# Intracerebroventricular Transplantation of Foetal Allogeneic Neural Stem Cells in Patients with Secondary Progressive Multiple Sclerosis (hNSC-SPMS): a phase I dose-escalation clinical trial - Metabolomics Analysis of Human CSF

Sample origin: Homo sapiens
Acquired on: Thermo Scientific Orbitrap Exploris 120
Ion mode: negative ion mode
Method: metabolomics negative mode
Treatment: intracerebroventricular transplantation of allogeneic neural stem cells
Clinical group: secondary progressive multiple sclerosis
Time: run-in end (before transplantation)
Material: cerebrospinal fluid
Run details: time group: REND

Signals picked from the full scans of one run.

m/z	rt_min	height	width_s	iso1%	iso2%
312.731	2.00	2.0e5	4	-	-
236.879	2.00	1.3e5	5	-	-
238.877	2.00	1.2e5	5	-	-
227.202	2.00	1.1e5	14	-	-
115.004	2.00	9.0e4	5	-	-
162.104	2.00	7.9e4	6	-	-
323.190	2.00	9.0e5	1	-	-
178.077	2.00	5.1e5	1	-	-
147.947	2.00	4.7e5	10	-	-
212.835	2.00	3.9e5	5	-	-
415.234	2.00	1.8e5	1	-	-
103.957	2.00	1.8e5	8	-	-
805.380	2.00	1.5e5	1	99	-
138.860	2.00	1.2e5	8	-	-
269.212	2.00	1.1e5	8	-	-
162.100	2.00	6.6e4	2	-	-
353.014	2.01	1.3e6	1	-	-
318.036	2.01	7.0e5	1	-	-
355.011	2.01	6.2e5	1	-	-
275.114	2.01	5.2e5	2	-	-
261.098	2.01	4.8e5	1	-	-
319.034	2.01	4.6e5	1	-	-
364.041	2.01	3.2e5	1	-	-
321.120	2.01	2.8e5	2	-	-
365.039	2.01	2.3e5	1	-	-
379.055	2.01	2.1e5	1	-	-
211.134	2.01	1.1e5	4	-	-
261.080	2.01	7.4e4	4	-	-
525.201	2.01	7.3e4	9	-	-
301.006	2.01	1.5e6	1	-	-
329.288	2.01	3.3e5	8	-	-
302.005	2.01	3.2e5	1	-	-
347.011	2.01	2.5e5	1	-	-
303.003	2.01	2.3e5	1	-	-
403.197	2.01	2.3e5	2	-	-
409.236	2.01	2.2e5	1	-	-
313.042	2.01	2.0e5	2	-	-
389.182	2.01	1.7e5	1	-	-
336.982	2.01	1.6e5	1	-	-
573.331	2.01	1.3e5	1	-	-
282.995	2.01	8.5e4	1	-	-
900.594	2.01	7.8e4	9	-	-
343.212	2.01	1.4e6	2	19	-
367.216	2.01	8.2e5	2	15	-
708.349	2.01	7.4e5	1	101	-
179.986	2.01	3.9e5	1	-	-
445.296	2.01	2.8e5	2	-	-
219.103	2.01	6.7e4	3	-	-
335.117	2.02	4.4e5	1	-	-
65.015	2.02	2.3e5	2	-	-
291.160	2.02	2.1e5	2	-	-
236.105	2.02	1.7e5	1	-	-
152.035	2.02	1.6e5	3	-	-
421.203	2.02	1.5e5	1	-	-
358.993	2.02	1.3e5	2	-	-
241.217	2.02	1.2e5	9	-	-
431.032	2.02	1.2e5	2	-	-
371.084	2.02	8.4e4	9	-	-
307.195	2.02	1.0e6	1	10	-
300.026	2.02	5.8e5	2	-	-
237.044	2.02	4.9e5	1	-	-
309.171	2.02	4.7e5	1	-	-
226.062	2.02	3.9e5	1	-	-
285.171	2.02	2.7e5	2	-	-
832.606	2.02	1.4e5	6	-	-
420.152	2.02	8.8e4	6	-	-
302.023	2.02	7.2e4	2	-	-
855.660	2.02	7.0e4	6	-	-
337.206	2.03	1.4e6	1	-	-
302.059	2.03	3.2e5	1	-	-
335.135	2.03	3.1e5	3	-	-
259.119	2.03	3.0e5	1	-	-
226.025	2.03	2.9e5	1	-	-
303.057	2.03	2.9e5	1	-	-
277.130	2.03	2.7e5	1	-	-
167.020	2.03	2.7e5	1	-	-
291.031	2.03	1.5e5	2	-	-
269.034	2.03	1.4e5	2	-	-
435.252	2.03	1.1e5	1	-	-
248.080	2.03	1.1e5	6	-	-
455.268	2.03	1.0e5	3	-	-
524.299	2.03	7.2e4	1	-	-
277.145	2.03	6.1e5	1	-	-
270.208	2.03	5.2e5	1	-	-
80.917	2.03	4.5e5	6	-	-
427.032	2.03	3.5e5	2	21	54
169.834	2.03	2.8e5	5	-	-
311.117	2.03	2.5e5	8	-	-
391.056	2.03	1.1e5	3	-	-
655.159	2.03	1.1e5	12	-	-
66.010	2.03	8.6e4	77	-	-
122.951	2.03	7.5e4	8	-	-
226.801	2.03	6.8e4	2	-	-
805.580	2.04	5.0e5	12	-	-
820.599	2.04	3.9e5	8	-	-
357.123	2.04	3.6e5	8	-	-
433.012	2.04	2.1e5	2	-	-
870.678	2.04	1.1e5	7	-	-
833.610	2.04	9.3e4	7	-	-
381.232	2.04	9.7e5	1	-	-
417.211	2.04	6.4e5	1	25	-
830.592	2.04	5.4e5	8	-	-
353.215	2.04	3.3e5	1	-	-
175.076	2.04	1.7e5	3	-	-
98.907	2.04	1.4e5	5	-	-
171.832	2.04	1.3e5	5	-	-
417.156	2.04	8.3e4	2	-	-
384.176	2.04	7.1e4	4	-	-
342.177	2.04	6.9e4	2	-	-
413.166	2.04	6.8e4	3	-	-
445.138	2.04	6.7e4	8	-	-
163.076	2.05	1.0e6	1	13	-
191.071	2.05	1.4e5	3	-	-
265.093	2.05	1.2e5	1	-	-
804.612	2.05	1.0e5	6	-	-
454.051	2.05	9.9e4	2	-	-
243.160	2.05	9.7e4	1	-	-
115.004	2.05	7.2e4	1	-	-
255.055	2.05	1.2e6	1	7	12
215.165	2.05	7.8e5	1	-	-
316.075	2.05	4.1e5	1	15	-
425.258	2.05	3.8e5	1	-	-
227.165	2.05	2.9e5	2	-	-
321.120	2.05	2.6e5	1	-	-
283.049	2.05	2.5e5	2	-	-
335.135	2.05	2.4e5	2	-	-
256.054	2.05	2.0e5	2	-	-
253.217	2.05	1.9e5	8	-	-
136.967	2.05	1.5e5	11	-	-
333.102	2.05	1.1e5	1	-	-
228.991	2.05	1.0e5	15	-	-
357.014	2.05	6.5e5	1	23	19
469.283	2.05	3.1e5	1	-	-
182.955	2.05	2.3e5	9	-	-
795.551	2.05	1.6e5	6	49	-
917.478	2.05	1.0e5	2	-	-
503.163	2.05	7.5e4	5	-	-
158.910	2.05	7.5e4	6	-	-
780.567	2.05	7.2e4	3	-	-
339.181	2.05	6.6e4	2	-	-
353.031	2.06	1.5e6	2	14	8
291.016	2.06	8.2e5	1	-	-
305.031	2.06	8.0e5	1	-	-
631.123	2.06	7.3e5	1	43	-
245.845	2.06	4.7e5	5	-	-
156.912	2.06	3.4e5	4	-	-
177.056	2.06	2.8e5	2	-	-
379.050	2.06	2.6e5	2	-	-
869.675	2.06	1.7e5	7	-	-
271.888	2.06	1.6e5	9	-	-
487.255	2.06	1.6e5	2	-	-
397.060	2.06	1.6e5	1	-	-
371.066	2.06	1.6e5	1	-	-
804.197	2.06	1.6e5	4	-	-
435.278	2.06	9.2e4	5	-	-
641.091	2.06	8.7e4	17	-	-
167.108	2.06	8.1e4	2	-	-
325.166	2.06	7.8e4	4	-	-
93.001	2.06	6.8e4	4	-	-
401.302	2.06	1.2e6	1	20	-
229.181	2.06	7.3e5	1	-	-
352.033	2.06	5.0e5	2	-	-
387.286	2.06	4.0e5	1	-	-
378.053	2.06	3.6e5	2	-	-
854.592	2.06	2.1e5	6	61	-
490.281	2.06	1.5e5	2	-	-
821.607	2.06	1.3e5	8	-	-
429.050	2.06	1.1e5	2	-	-
789.613	2.06	1.0e5	2	-	-
319.051	2.06	9.8e4	2	-	-
285.207	2.06	8.4e4	7	-	-
421.263	2.06	8.3e4	4	-	-
237.150	2.07	1.3e6	2	13	-
275.114	2.07	1.1e6	1	13	-
417.322	2.07	4.1e5	13	24	-
846.619	2.07	3.3e5	8	48	-
473.403	2.07	3.3e5	2	-	-
831.595	2.07	3.3e5	8	-	-
395.247	2.07	2.5e5	1	-	-
876.506	2.07	1.8e5	2	39	-
744.140	2.07	1.8e5	3	-	-
806.585	2.07	1.4e5	10	-	-
187.840	2.07	9.7e4	4	-	-
118.016	2.07	9.6e4	6	-	-
100.905	2.07	8.7e4	5	-	-
191.108	2.07	8.2e4	2	-	-
251.114	2.07	7.8e4	7	-	-
187.098	2.07	7.1e4	8	-	-
305.067	2.07	8.8e5	1	-	-
237.044	2.07	6.3e5	2	-	-
869.611	2.07	3.6e5	7	46	-
778.560	2.07	3.3e5	8	53	-
794.547	2.07	3.0e5	6	-	-
305.176	2.07	1.7e5	2	-	-
593.122	2.07	1.6e5	5	-	-
238.877	2.07	1.1e5	2	-	-
241.181	2.07	1.0e5	3	-	-
802.597	2.07	9.7e4	5	82	-
469.292	2.07	9.5e4	6	-	-
393.104	2.07	8.8e4	5	-	-
810.529	2.07	8.5e4	6	-	-
419.105	2.07	7.5e4	2	-	-
844.565	2.07	6.6e4	5	-	-
255.055	2.08	1.3e6	1	-	-
213.150	2.08	8.7e5	2	-	-
134.866	2.08	5.9e5	11	-	-
293.176	2.08	5.9e5	1	-	-
136.863	2.08	5.0e5	6	-	-
271.192	2.08	5.0e5	1	-	-
180.957	2.08	4.9e5	10	-	-
247.843	2.08	4.8e5	4	-	-
363.060	2.08	2.7e5	1	-	-
381.195	2.08	2.5e5	1	-	-
343.052	2.08	2.5e5	1	-	-
446.170	2.08	2.2e5	6	-	-
215.051	2.08	2.2e5	1	-	-
269.889	2.08	1.8e5	8	-	-
249.841	2.08	1.7e5	5	-	-
158.911	2.08	1.4e5	2	-	-
201.957	2.08	1.3e5	3	-	-
403.306	2.08	1.3e5	3	-	-
715.126	2.08	1.2e5	5	59	-
68.996	2.08	1.1e5	8	-	-
303.003	2.08	1.1e5	1	-	-
411.001	2.08	1.1e5	2	-	-
378.294	2.08	1.0e5	4	-	-
413.166	2.08	8.3e4	2	-	-
160.908	2.08	7.0e4	1	-	-
730.142	2.08	7.0e4	4	-	-
371.138	2.08	4.6e5	7	-	-
443.196	2.08	3.5e5	7	16	-
375.079	2.08	3.4e5	1	-	-
392.309	2.08	3.2e5	5	-	-
362.062	2.08	3.1e5	1	-	-
120.032	2.08	2.6e5	122	-	-
820.564	2.08	1.6e5	5	-	-
158.939	2.08	1.5e5	6	-	-
155.108	2.08	1.5e5	4	-	-
302.005	2.08	1.4e5	1	-	-
674.098	2.08	1.1e5	3	-	-
224.804	2.08	1.1e5	5	-	-
412.171	2.08	1.1e5	2	-	-
455.268	2.08	8.4e4	1	-	-
219.103	2.08	8.4e4	3	-	-
405.089	2.08	7.2e4	2	-	-
819.595	2.09	1.4e6	13	-	-
417.341	2.09	4.3e5	6	30	-
306.197	2.09	3.9e5	4	31	-
357.228	2.09	2.8e5	2	27	-
352.202	2.09	2.7e5	5	-	-
803.197	2.09	1.9e5	3	-	-
669.121	2.09	1.7e5	5	46	-
408.269	2.09	1.3e5	4	-	-
871.690	2.09	1.3e5	6	-	-
392.317	2.09	1.2e5	5	-	-
361.278	2.09	1.2e5	6	-	-
343.268	2.09	1.1e5	1	-	-
745.137	2.09	1.1e5	2	-	-
112.923	2.09	9.5e4	9	-	-
251.165	2.09	9.3e4	2	-	-
404.292	2.09	9.3e4	4	-	-
171.832	2.09	9.0e4	1	-	-
857.675	2.09	8.2e4	2	-	-
411.239	2.09	4.7e5	1	-	-
341.174	2.09	4.7e5	7	-	-
534.409	2.09	4.3e5	3	-	-
383.175	2.09	4.3e5	7	-	-
366.163	2.09	2.7e5	6	24	-
743.139	2.09	2.4e5	4	-	-
403.325	2.09	1.9e5	5	-	-
205.087	2.09	1.6e5	1	-	-
391.289	2.09	1.5e5	5	-	-
894.156	2.09	1.2e5	3	62	62
409.262	2.09	1.2e5	3	-	-
147.959	2.09	1.1e5	6	-	-
893.156	2.09	1.1e5	3	-	-
467.232	2.09	1.0e5	5	-	-
287.994	2.09	9.8e4	2	-	-
805.196	2.09	9.7e4	4	-	-
593.373	2.09	9.4e4	1	-	-
474.406	2.09	7.1e4	2	-	-
519.391	2.10	8.8e5	5	31	-
411.170	2.10	7.4e5	5	-	-
391.074	2.10	5.5e5	1	-	-
335.117	2.10	5.4e5	1	-	-
672.100	2.10	5.0e5	2	-	-
429.180	2.10	4.9e5	8	-	-
367.029	2.10	4.0e5	1	-	-
177.092	2.10	2.3e5	2	-	-
597.099	2.10	2.2e5	2	42	-
473.385	2.10	2.0e5	2	-	-
470.261	2.10	1.8e5	5	-	-
419.283	2.10	1.5e5	2	-	-
211.127	2.10	1.5e5	5	-	-
112.988	2.10	1.3e5	4	-	-
465.307	2.10	1.3e5	6	-	-
509.261	2.10	1.1e5	2	-	-
405.268	2.10	9.9e4	7	-	-
611.402	2.10	8.7e4	2	-	-
185.155	2.10	8.4e4	9	-	-
443.242	2.10	5.1e5	8	21	-
454.274	2.10	2.2e5	6	-	-
357.014	2.11	1.4e6	2	-	-
351.034	2.11	1.3e6	2	-	-
93.019	2.11	1.2e6	2	-	-
277.033	2.11	1.0e6	2	-	-
317.055	2.11	9.2e5	2	-	-
316.057	2.11	6.3e5	2	-	-
379.216	2.11	1.2e6	2	-	-
792.576	2.11	1.2e6	8	64	-
242.038	2.11	1.2e6	2	-	-
301.006	2.11	9.1e5	2	-	-
126.965	2.11	7.2e5	3	-	-
461.116	2.11	6.6e5	28	-	-
587.221	2.11	5.5e5	2	-	-
545.264	2.12	1.3e6	2	-	-
845.610	2.12	1.2e6	3	-	-
804.576	2.12	1.1e6	3	-	-
521.137	2.12	4.3e5	3	-	-
287.062	2.12	9.7e5	2	-	-
868.607	2.12	8.3e5	5	-	-
467.265	2.12	6.6e5	1	-	-
371.138	2.12	5.4e5	6	-	-
150.009	2.12	5.1e5	2	-	-
359.047	2.13	1.1e6	1	-	-
237.044	2.13	3.9e5	1	-	-
820.599	2.13	4.6e5	3	-	-
180.067	2.13	2.4e5	1	-	-
182.955	2.13	1.7e5	2	-	-
263.060	2.14	1.2e6	1	-	-
247.843	2.14	2.4e5	3	-	-
171.103	2.14	2.2e5	3	-	-
503.031	2.14	1.4e6	1	39	-
513.059	2.14	7.1e5	1	-	-
377.299	2.14	3.6e5	1	-	-
451.040	2.14	3.3e5	1	-	-
803.197	2.14	2.5e5	6	-	-
335.117	2.14	2.4e5	3	-	-
465.075	2.14	1.9e5	2	-	-
686.152	2.14	1.9e5	2	-	-
507.031	2.14	1.8e5	1	-	-
245.845	2.14	1.7e5	4	-	-
418.326	2.14	1.7e5	2	-	-
459.137	2.14	1.7e5	1	-	-
519.158	2.14	1.6e5	2	-	-
378.294	2.14	1.5e5	1	-	-
353.206	2.14	1.3e5	1	-	-
357.014	2.14	1.5e6	2	16	13
203.108	2.14	3.8e5	2	-	-
352.202	2.14	3.3e5	7	-	-
778.560	2.14	2.5e5	3	-	-
147.947	2.14	2.4e5	5	-	-
433.012	2.14	2.2e5	1	-	-
357.247	2.14	2.0e5	7	-	-
156.912	2.14	1.7e5	2	-	-
142.020	2.14	1.2e5	3	-	-
169.123	2.15	1.4e6	1	-	-
371.244	2.15	1.3e6	1	-	-
443.196	2.15	4.4e5	7	-	-
136.863	2.15	3.8e5	2	-	-
249.150	2.15	3.1e5	1	-	-
313.202	2.15	2.4e5	2	-	-
745.137	2.15	2.1e5	1	-	-
405.268	2.15	2.0e5	5	-	-
412.998	2.15	1.7e5	2	-	-
313.239	2.15	1.4e5	1	-	-
169.834	2.15	1.3e5	1	-	-
467.232	2.15	3.3e5	1	-	-
311.117	2.15	2.7e5	4	-	-
411.001	2.15	2.6e5	2	-	-
768.532	2.15	1.2e5	2	-	-
275.036	2.16	1.5e6	1	-	-
277.033	2.16	5.0e5	1	-	-
168.020	2.16	4.5e5	2	-	-
366.168	2.16	4.3e5	6	-	-
409.190	2.16	3.9e5	1	-	-
495.300	2.16	2.5e5	1	-	-
101.024	2.16	2.3e5	4	-	-
869.675	2.16	2.2e5	2	-	-
384.177	2.16	1.4e5	6	-	-
160.038	2.16	1.4e5	4	-	-
522.138	2.16	1.2e5	5	-	-
127.897	2.16	1.0e5	2	-	-
149.010	2.16	8.6e5	1	-	-
207.139	2.16	6.9e5	1	-	-
445.200	2.16	5.9e5	1	-	-
598.099	2.16	4.7e5	3	25	-
745.118	2.16	3.3e5	5	-	-
869.610	2.16	2.9e5	9	-	-
149.061	2.16	1.8e5	5	-	-
797.126	2.16	1.7e5	2	-	-
687.149	2.16	1.5e5	2	-	-
185.118	2.16	1.4e5	4	-	-
134.047	2.16	1.2e5	2	-	-
151.006	2.16	1.1e5	3	-	-
468.290	2.17	9.3e5	19	-	-
405.304	2.17	3.6e5	7	-	-
237.044	2.17	3.3e5	2	-	-
417.268	2.17	2.6e5	7	-	-
796.544	2.17	2.3e5	3	-	-
